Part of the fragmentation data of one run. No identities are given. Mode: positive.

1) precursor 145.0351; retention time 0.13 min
122.019(1000) 121.966(200) 84.960(169) 97.008(76) 102.970(35) 62.929(33) 104.009(22)

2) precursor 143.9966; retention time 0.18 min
84.960(1000) 122.019(568) 120.024(309) 102.970(161) 121.966(126) 97.007(107) 120.981(52) 83.930(45)
102.948(42)

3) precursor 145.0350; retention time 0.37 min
122.019(1000) 130.982(239) 84.960(213) 113.963(179) 72.937(125) 121.966(124) 97.007(88) 90.947(71)
116.966(68) 131.974(52) 126.955(36) 102.970(22)

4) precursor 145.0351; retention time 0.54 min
122.019(1000) 84.960(144) 121.966(123) 97.008(89) 104.008(32) 78.997(23)

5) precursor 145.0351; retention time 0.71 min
122.019(1000) 84.960(142) 121.966(136) 97.007(82) 104.009(39) 62.929(25)

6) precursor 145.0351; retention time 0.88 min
122.019(1000) 84.960(162) 121.966(107) 97.007(94) 104.008(45)

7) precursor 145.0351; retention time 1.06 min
122.019(1000) 84.960(167) 121.966(120) 97.008(79) 102.970(24)

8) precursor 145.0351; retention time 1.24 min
122.019(1000) 84.960(134) 121.966(113) 97.007(76) 104.009(35) 62.929(29) 102.970(24)

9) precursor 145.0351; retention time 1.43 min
122.019(1000) 84.960(166) 121.966(113) 97.008(65) 104.009(30)

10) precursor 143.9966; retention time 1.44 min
84.960(1000) 122.019(548) 120.023(462) 102.970(201) 97.007(148) 121.966(101) 120.980(50) 102.013(43)
78.997(35)

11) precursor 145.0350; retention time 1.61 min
122.019(1000) 84.960(160) 121.966(102) 97.008(85) 104.009(30)

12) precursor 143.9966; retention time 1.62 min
84.960(1000) 122.019(499) 120.023(312) 102.970(166) 97.007(114) 121.966(71) 120.981(41) 102.013(35)

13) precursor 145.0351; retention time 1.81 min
122.019(1000) 84.960(151) 121.966(127) 97.007(67) 102.970(23)

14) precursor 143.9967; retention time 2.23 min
84.960(1000) 122.019(827) 120.023(600) 121.966(226) 97.007(210) 102.970(166) 120.981(67) 102.013(53)
78.997(51) 62.929(37) 104.009(32) 56.965(29)

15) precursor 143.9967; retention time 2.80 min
122.019(1000) 84.960(796) 120.023(609) 121.966(263) 97.008(258) 102.970(159) 79.018(74) 102.013(68)
78.997(56) 62.930(52) 103.956(45) 104.009(44) 88.023(33) 120.981(33)

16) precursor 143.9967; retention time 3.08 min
122.019(1000) 84.960(719) 120.024(689) 121.966(315) 97.008(229) 102.970(132) 62.930(78) 78.997(65)
102.013(52) 104.009(38) 120.981(38) 103.955(36) 79.018(29)

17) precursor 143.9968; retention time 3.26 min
122.019(1000) 84.960(632) 120.023(622) 121.966(298) 97.008(240) 102.970(124) 79.018(83) 102.013(70)
62.929(66) 78.997(52) 60.958(40) 120.981(34) 103.956(31) 88.023(28)

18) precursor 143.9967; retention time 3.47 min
122.019(1000) 84.960(609) 120.023(498) 121.966(344) 97.007(192) 102.970(115) 79.018(59) 62.929(54)
78.997(51) 102.013(49) 103.955(46) 104.008(31)

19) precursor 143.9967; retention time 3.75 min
122.019(1000) 84.960(574) 120.023(502) 121.966(424) 79.018(321) 97.007(180) 88.023(140) 102.970(87)
62.929(65) 70.013(57) 60.958(52) 78.997(46) 104.009(45) 102.013(44)

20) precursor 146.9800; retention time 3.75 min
123.964(1000) 124.015(486) 122.019(127) 64.928(119) 105.954(111) 123.023(62) 130.029(51) 97.008(48)
128.951(40) 104.908(36) 146.980(29) 69.997(23)

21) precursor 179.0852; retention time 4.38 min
179.085(1000) 56.965(442) 97.991(244) 116.002(179) 155.974(85) 134.012(78) 119.049(51) 133.065(22)
113.963(21) 72.937(20) 156.970(20) 91.054(14) 105.070(14) 162.128(13)

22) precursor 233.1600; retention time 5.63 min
174.128(1000) 162.128(480) 148.112(446) 71.101(215)

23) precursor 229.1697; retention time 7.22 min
229.170(1000) 151.040(54)

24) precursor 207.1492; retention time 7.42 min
115.964(1000) 207.149(806) 84.960(725) 133.974(232) 143.996(225) 148.112(213) 102.970(147) 125.986(116)
184.001(103) 80.948(57) 108.081(47) 165.992(46) 106.065(37) 122.097(36)

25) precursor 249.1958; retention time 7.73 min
249.197(1000) 190.158(105) 70.616(44) 78.145(39)

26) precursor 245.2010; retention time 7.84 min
245.201(1000) 89.217(72) 73.257(67) 190.733(64) 67.643(55) 51.718(51)

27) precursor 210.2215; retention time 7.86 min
210.221(1000) 128.951(954) 146.961(608) 119.957(203) 64.978(60) 117.960(51) 189.152(50) 137.967(47)
65.989(44) 59.890(44)

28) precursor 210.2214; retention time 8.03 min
210.221(1000) 128.951(764) 146.961(576) 119.957(107) 175.054(58) 59.035(51) 69.998(42)

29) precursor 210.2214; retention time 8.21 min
210.221(1000) 128.951(657) 146.961(376) 119.957(83) 151.048(52) 137.967(52) 174.011(48) 97.052(43)
189.191(42) 122.004(41) 175.914(39) 55.896(37) 82.019(37)

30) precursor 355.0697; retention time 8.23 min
91.057(1000) 285.009(517) 73.047(440) 95.016(423) 355.069(295) 131.089(193) 117.074(173) 75.027(147)
93.037(144) 79.021(136) 61.011(115) 268.980(80) 313.293(74) 77.006(63)

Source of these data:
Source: Rattus
Instrument: Q Exactive
Preparation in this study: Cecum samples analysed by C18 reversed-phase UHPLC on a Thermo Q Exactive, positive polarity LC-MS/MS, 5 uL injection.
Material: standard mix
Run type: standard
Method: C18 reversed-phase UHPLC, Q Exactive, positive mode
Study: SEED - Rat Cecum
MassIVE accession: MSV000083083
